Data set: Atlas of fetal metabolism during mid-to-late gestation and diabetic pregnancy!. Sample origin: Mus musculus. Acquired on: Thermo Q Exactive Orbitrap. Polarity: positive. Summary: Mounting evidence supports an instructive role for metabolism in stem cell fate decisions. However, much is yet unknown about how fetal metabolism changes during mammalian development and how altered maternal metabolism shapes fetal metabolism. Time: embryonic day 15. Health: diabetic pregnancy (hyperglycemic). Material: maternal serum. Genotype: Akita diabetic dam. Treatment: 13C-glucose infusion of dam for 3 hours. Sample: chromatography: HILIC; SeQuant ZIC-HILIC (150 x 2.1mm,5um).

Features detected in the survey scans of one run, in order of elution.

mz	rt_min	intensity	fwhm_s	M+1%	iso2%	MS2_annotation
230.0947	7.22	3.4e6	21	10	4	Ergothioneine, C9H15N3O2S [M+H]+
133.0734	7.22	3.2e6	24	5	-
215.0687	7.22	2.0e6	18	18	8
311.1343	7.22	8.0e5	18	-	-
114.0660	7.22	5.1e5	24	-	-
218.0787	7.22	4.6e5	18	-	-
151.0886	7.22	4.4e5	9	-	-
84.0443	7.22	3.8e5	12	-	-
126.0217	7.28	1.0e7	24	2	4
251.0353	7.28	1.1e6	24	-	-
132.0968	7.28	9.4e5	21	-	-
147.1211	7.28	6.2e5	27	-	-
465.0968	7.28	5.5e5	15	21	-
131.0529	7.32	7.0e6	12	7	-
132.0940	7.32	2.5e6	12	6	-
143.0481	7.32	8.4e5	24	-	-
132.0831	7.32	6.7e5	27	-	-
132.0880	7.32	5.1e5	21	-	-
132.0339	7.32	4.9e5	18	-	-
147.0641	7.32	4.6e5	9	-	-
147.0564	7.38	2.4e6	18	19	15
147.1234	7.38	2.4e6	21	-	-
147.0268	7.38	1.3e6	12	-	-
147.0807	7.38	1.1e6	15	-	-
348.0686	7.38	7.2e5	21	13	-
147.0927	7.38	6.9e5	15	-	-
147.0986	7.38	5.6e5	18	-	-
147.0838	7.38	5.5e5	24	-	-
147.0502	7.38	5.4e5	18	-	-
101.0710	7.38	5.2e5	27	-	-
148.1273	7.38	4.9e5	24	-	-
147.0898	7.38	4.4e5	15	-	-
147.0857	7.38	3.8e5	27	-	-
147.0758	7.43	2.3e8	27	-	-	Glutamine, C5H10N2O3 [M+H]+
148.0791	7.43	4.7e7	27	-	-
149.0825	7.43	3.4e7	27	-	-
130.0496	7.43	3.1e7	27	-	-
150.0858	7.43	1.4e7	27	11	4
132.0567	7.43	5.8e6	18	-	-
133.0600	7.43	5.4e6	15	7	2
293.1441	7.43	1.2e6	21	33	-
84.0447	7.43	9.4e5	18	-	-
134.0820	7.43	6.4e5	33	-	-
295.1510	7.43	4.3e5	15	-	-
147.0953	7.47	2.6e6	30	-	-
190.1178	7.47	1.8e6	27	9	-
169.0576	7.47	9.0e5	15	19	10
147.0537	7.47	6.6e5	24	-	-
148.0984	7.47	5.3e5	27	-	-
147.0582	7.53	1.7e6	12	-	-
132.0380	7.53	5.2e5	27	-	-
446.1847	7.58	2.2e6	15	18	3	C16H32NO13+
177.0863	7.58	1.2e6	21	9	-
363.1493	7.58	5.1e5	12	-	-
307.1122	7.58	4.1e5	12	-	-
249.1071	7.62	2.3e7	15	10	1	C9H17N2O6+
134.0444	7.62	6.6e5	24	-	-
456.0574	7.67	7.9e5	21	16	-
511.1062	7.73	5.2e6	15	37	21
217.0811	7.73	4.2e6	27	8	-	C8H13N2O5+
517.1263	7.73	1.7e6	15	11	-
288.0738	7.73	1.2e6	30	25	17
514.1162	7.73	7.7e5	15	35	29
477.1119	7.73	5.3e5	15	26	-
661.5815	7.73	5.1e5	15	-	-
190.0703	7.73	4.3e5	24	-	-
331.5452	7.73	4.2e5	15	-	-
420.0906	7.73	3.7e5	15	-	-
331.0433	7.77	1.2e8	18	11	2
661.0797	7.77	1.1e7	15	22	6
372.0698	7.77	1.0e7	21	12	2
496.0617	7.77	4.7e6	12	35	-
335.0362	7.77	2.3e6	18	10	-
292.9676	7.77	1.1e6	24	11	-
73.4528	7.77	6.1e5	12	-	-
390.0801	7.77	5.7e5	18	-	-
898.9148	7.77	4.9e5	21	112	-
256.0569	7.77	4.5e5	18	39	-
665.0723	7.77	4.2e5	15	-	-
353.0249	7.77	3.9e5	24	-	-
349.0539	7.82	2.5e6	18	10	-
106.0499	7.82	1.9e6	28	7	-	C3H7NO3 [M+H]+
293.2293	7.82	1.3e6	28	10	-
436.0857	7.82	1.0e6	18	18	-
599.6122	7.82	9.5e5	24	97	-
186.5388	7.82	9.2e5	18	18	-
653.0910	7.82	8.5e5	12	51	-
330.8792	7.82	5.5e5	24	-	-
293.1287	7.82	4.2e5	24	-	-
293.0965	7.87	2.1e8	28	11	2	EDTA, C10H16N2O8 [M+H]+
645.1023	7.87	8.8e6	15	34	18
488.0729	7.87	1.7e6	15	53	-
160.0599	7.87	1.4e6	28	5	-
975.1388	7.87	5.2e5	15	54	39
71.6775	7.87	4.6e5	15	-	-
73.2735	7.87	4.1e5	28	-	-
645.6038	7.87	3.8e5	15	-	-
315.0660	7.92	7.4e7	22	22	13
629.1248	7.92	3.0e6	19	44	33
293.0898	7.92	2.6e6	22	-	-
293.0832	7.92	1.4e6	24	-	-
293.0795	7.92	1.4e6	28	-	-
293.1547	7.92	1.3e6	18	10	-
184.0727	7.92	1.2e6	28	8	-	C5H15NO4P+
292.9600	7.92	1.1e6	21	9	-
148.0599	7.92	9.8e5	24	-	-
90.0552	7.92	5.5e5	37	-	-
293.0284	7.92	4.5e5	21	-	-
499.0574	7.92	4.5e5	18	16	-
331.1139	7.92	4.5e5	21	-	-
959.1614	7.92	4.2e5	18	62	50
315.2133	7.97	3.9e5	24	24	-
159.0759	8.03	1.7e6	28	-	-
293.0642	8.03	3.9e5	34	-	-
176.1024	8.08	1.1e7	28	21	6	Citrulline, C6H13N3O3 [M+H]+
162.0755	8.08	7.7e5	22	8	26
118.0610	8.08	5.5e5	28	-	-
355.0097	8.18	5.9e5	19	-	-
317.0546	8.18	5.2e5	95	15	-
149.0827	8.23	7.2e5	38	-	-
235.0916	8.34	2.2e7	22	9	1
192.0319	8.34	9.9e5	22	15	9
276.1179	8.34	9.4e5	19	29	20	C10H18N3O6+
350.0136	8.34	9.0e5	19	-	-
349.0161	8.40	8.5e5	19	-	-
241.0302	8.45	1.3e6	19	6	9	Cystine, C6H12N2O4S2 [M+H]+
104.0707	8.55	6.1e5	79	-	-	C4H10NO2+
130.0496	8.55	4.7e5	26	-	-
315.0778	8.61	9.8e6	48	12	2
372.1888	8.61	4.9e5	29	-	-
142.0260	8.71	3.9e5	19	-	-
293.0843	8.82	1.1e6	13	-	-
293.0412	8.87	6.7e5	19	10	-
307.1123	8.87	5.8e5	29	13	-	C11H19N2O8+
292.9671	8.87	4.8e5	13	-	-
293.2326	8.87	4.2e5	32	-	-
293.2290	8.93	5.6e5	25	-	-
192.0497	9.04	2.9e6	16	6	-
413.0426	9.04	4.7e5	41	-	-
292.9633	9.04	4.5e5	35	-	-
118.0862	9.09	7.1e5	80	7	-
337.1704	9.30	7.5e5	19	30	18
104.1070	9.40	6.5e6	16	5	-
427.0942	9.40	4.4e5	16	-	-
175.1435	9.46	5.6e5	19	-	-
292.9678	9.51	3.3e6	9	-	-
160.0598	9.56	6.1e6	25	5	-	C6H10NO4+
585.1865	9.56	3.5e6	25	24	7
292.9582	9.56	3.1e6	22	-	-
293.0294	9.56	1.9e6	28	14	-
293.1690	9.56	7.7e5	19	-	-
247.0915	9.56	6.6e5	28	-	-
471.0044	9.56	6.4e5	41	-	-
623.1335	9.56	5.2e5	22	34	-
293.0963	9.61	1.0e9	28	11	2	EDTA, C10H16N2O8 [M+H]+
104.1071	9.61	4.6e6	19	-	-
102.0542	9.61	1.8e6	25	6	-
73.2735	9.61	1.8e6	25	-	-
132.0652	9.61	1.3e6	31	-	-	C5H10NO3+
88.0388	9.61	5.5e5	22	-	-
722.0650	9.61	5.0e5	25	-	-
132.0615	9.61	4.3e5	31	-	-
293.0846	9.66	2.2e7	28	-	-
292.9639	9.66	7.8e6	25	10	-
293.2294	9.66	6.4e6	28	12	-
293.1181	9.66	4.0e6	34	-	-
294.1165	9.66	1.1e6	19	-	-
293.1457	9.71	4.0e6	25	18	-
293.9654	9.71	7.9e5	25	-	-
293.1285	9.77	1.6e6	25	-	-
293.1620	9.77	1.3e6	34	-	-
293.1549	9.82	4.3e6	31	-	-
293.0253	9.82	1.4e6	25	-	-
293.0603	9.87	1.3e6	41	-	-
203.1496	9.92	2.9e6	22	9	-
73.2739	9.92	6.6e5	26	-	-
100.1122	10.08	4.5e5	42	5	-	C6H14N+
315.0784	10.14	1.5e7	32	11	2	EDTA, C10H16N2O8 [M+Na]+
293.2241	10.14	9.2e5	32	10	-
504.1837	10.14	4.1e5	51	-	-
118.0862	10.35	5.3e5	98	-	-	C5H12NO2+
189.1592	10.56	1.1e6	19	9	-	C9H21N2O2+
210.0602	10.67	2.5e6	16	26	11
215.0155	10.67	1.4e6	16	25	11
191.1384	10.78	5.3e5	19	9	-
133.0968	10.88	4.2e6	22	9	2
116.0706	10.88	9.2e5	22	9	2	C5H9NO2 [M+H]+
425.1860	10.93	7.3e5	25	19	6
331.0525	11.09	7.4e5	92	10	-
161.1280	11.24	3.4e6	22	8	-	N-Methyllysine, C7H16N2O2 [M+H]+
177.1018	11.35	3.7e5	47	10	-
137.0706	11.75	1.0e6	31	8	-
147.0937	11.92	7.9e5	27	7	-
147.1332	11.92	5.7e5	27	11	-
147.1609	11.92	5.2e5	27	8	-
147.1123	11.99	7.7e7	24	7	-
130.0860	11.99	5.2e6	24	8	-	C6H12NO2+
293.2170	11.99	3.6e6	20	13	1
169.0942	11.99	2.5e6	34	-	-
358.1990	11.99	1.6e6	27	13	4
